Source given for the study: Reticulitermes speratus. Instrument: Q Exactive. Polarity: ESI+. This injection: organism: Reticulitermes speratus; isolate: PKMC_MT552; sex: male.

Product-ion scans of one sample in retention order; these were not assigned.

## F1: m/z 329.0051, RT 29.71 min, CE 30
90.977   2
98.985   100
159.042   14
174.993   7
176.990   4
184.969   8
227.017   3
250.289   1

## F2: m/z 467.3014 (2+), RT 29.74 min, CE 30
73.029   10
80.056   10
87.045   13
89.061   100
91.592   14
102.068   5
107.071   9
124.081   8
133.086   69
134.089   8
149.117   14
155.099   7
177.112   29
199.126   7
221.139   9
272.449   4
283.175   4
353.987   4

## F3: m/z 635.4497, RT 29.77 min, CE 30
70.902   21
108.955   24
132.078   24
173.868   24
202.132   26
260.041   23
635.447   100

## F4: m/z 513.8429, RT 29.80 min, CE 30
134.866   87
171.190   89
273.266   95
375.296   100
482.852   95

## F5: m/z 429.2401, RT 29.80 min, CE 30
90.978   54
147.147   44
196.840   51
203.127   100
346.310   43

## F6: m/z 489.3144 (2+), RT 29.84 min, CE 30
73.029   8
80.055   10
87.045   18
89.060   100
91.593   11
102.068   8
107.071   8
124.081   7
133.086   96
134.090   10
146.094   12
149.118   17
175.098   7
177.113   32
199.125   7
221.137   6
327.253   7
959.648   7

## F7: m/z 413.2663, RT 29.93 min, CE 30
90.977   25
179.194   21
216.977   23
251.004   62
269.015   100
311.061   66
402.858   28
413.267   35

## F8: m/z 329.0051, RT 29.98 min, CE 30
73.021   1
90.977   3
98.985   100
135.002   1
141.031   1
159.042   16
160.917   1
161.004   1
174.993   11
176.990   4
184.970   9
227.017   5

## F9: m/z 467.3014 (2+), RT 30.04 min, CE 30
73.029   15
73.066   5
80.055   11
87.045   18
89.061   100
91.591   8
91.596   6
102.068   10
107.071   10
124.082   7
131.071   6
133.086   80
146.094   7
149.117   9
155.100   6
177.113   32
221.138   12
746.188   5

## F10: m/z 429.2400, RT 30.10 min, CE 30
64.904   53
153.091   62
203.128   100
415.712   67

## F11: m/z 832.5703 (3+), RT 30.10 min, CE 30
184.073   100
197.297   2
239.095   3
254.494   2
299.061   9
355.071   11
359.030   4
376.382   3
556.803   3
1216.220   5
1684.366   4
2196.791   5

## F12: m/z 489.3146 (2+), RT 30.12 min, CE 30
73.029   7
87.045   16
89.061   100
91.591   6
102.068   10
107.071   8
119.995   5
124.081   12
131.070   6
133.086   82
149.118   18
155.099   6
177.112   34
199.126   9
221.139   6
250.934   5
327.254   10
328.257   9

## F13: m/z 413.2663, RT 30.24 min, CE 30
90.977   32
139.860   35
159.934   30
251.004   100
269.014   78
301.145   43
311.061   45
413.267   61

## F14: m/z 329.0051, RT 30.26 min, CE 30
73.971   1
90.978   2
93.890   1
98.985   100
110.141   1
116.995   2
159.042   16
161.182   1
174.992   10
176.990   4
184.970   11
205.810   2
227.016   3
264.874   2
278.342   2
283.886   1

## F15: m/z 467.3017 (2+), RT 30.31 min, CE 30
73.029   10
80.055   6
87.045   14
89.061   100
90.064   7
91.594   9
102.068   10
107.071   6
131.071   6
133.086   82
146.094   6
149.118   12
155.100   5
177.112   30
199.127   5
221.139   9
283.175   6
813.749   5

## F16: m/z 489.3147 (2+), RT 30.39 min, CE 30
73.029   13
80.055   10
87.045   19
89.061   100
91.593   26
102.068   14
107.071   6
124.081   11
133.086   70
146.094   5
149.118   15
155.099   7
177.112   30
199.127   7
327.253   12
401.596   5
643.067   6
866.185   6

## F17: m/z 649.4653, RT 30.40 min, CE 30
50.962   14
57.071   47
236.987   15
483.371   23
552.548   22
649.461   100

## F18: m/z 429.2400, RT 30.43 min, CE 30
88.894   57
203.129   100
351.833   61
361.684   64

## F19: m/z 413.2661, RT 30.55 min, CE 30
251.003   68
269.014   100
311.062   48
379.044   26
413.266   53

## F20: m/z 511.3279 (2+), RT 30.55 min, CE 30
82.292   8
87.045   22
89.061   100
91.593   38
107.071   8
124.081   16
128.658   8
133.086   78
153.957   11
177.113   20
182.309   8
215.900   8
296.861   9
381.369   8
427.984   10
555.454   10

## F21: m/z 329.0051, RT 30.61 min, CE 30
53.898   1
90.977   2
98.985   100
101.875   1
159.042   20
174.993   8
176.989   3
182.082   1
184.162   1
184.969   7
188.832   1
220.133   1
227.016   3
325.693   1

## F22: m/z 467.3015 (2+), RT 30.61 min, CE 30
73.029   9
80.055   9
87.045   15
89.061   100
91.595   9
102.068   19
107.071   7
124.081   10
131.071   7
133.086   80
134.090   5
146.094   5
149.117   10
155.100   5
177.113   30
221.140   7
283.177   4
744.418   5

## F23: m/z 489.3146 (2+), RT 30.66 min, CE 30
73.029   11
80.055   12
87.045   15
89.061   100
91.594   20
102.068   10
124.081   11
131.071   6
133.086   94
146.094   6
149.118   16
155.100   12
177.112   31
221.139   9
327.255   8
328.255   6
801.022   7
924.772   6

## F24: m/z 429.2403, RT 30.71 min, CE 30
56.908   85
98.111   100
148.149   81
281.225   92
327.077   98

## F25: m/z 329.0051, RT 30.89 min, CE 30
75.907   1
84.009   1
90.977   1
91.866   1
98.985   100
137.082   1
141.032   2
159.042   19
174.993   9
176.990   3
184.969   6
227.017   3
265.876   2
272.922   1

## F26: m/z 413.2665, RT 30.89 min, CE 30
90.977   58
107.966   29
129.935   35
228.259   34
251.004   92
269.015   100
293.338   41
311.063   67
413.266   50

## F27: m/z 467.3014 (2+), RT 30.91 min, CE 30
73.029   13
80.055   7
87.045   19
89.060   100
90.064   5
91.590   5
91.595   5
102.068   6
107.071   5
124.081   10
131.071   6
133.086   75
149.118   14
177.112   29
221.139   10
283.175   5
745.194   4
923.709   4

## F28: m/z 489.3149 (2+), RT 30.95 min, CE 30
73.029   10
80.055   6
87.045   16
89.061   100
90.064   8
91.594   17
102.069   8
107.071   9
110.536   5
133.086   85
141.552   5
146.094   5
149.117   20
155.099   8
177.113   32
221.138   5
327.252   9
452.286   5

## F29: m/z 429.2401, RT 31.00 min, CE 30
106.969   92
258.759   98
258.974   98
284.727   100

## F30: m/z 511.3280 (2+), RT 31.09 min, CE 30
73.029   10
79.223   9
87.045   16
89.061   100
91.591   33
96.732   9
133.086   78
177.112   31
251.090   9
306.863   10
363.518   10
525.900   12
745.177   10
834.991   12
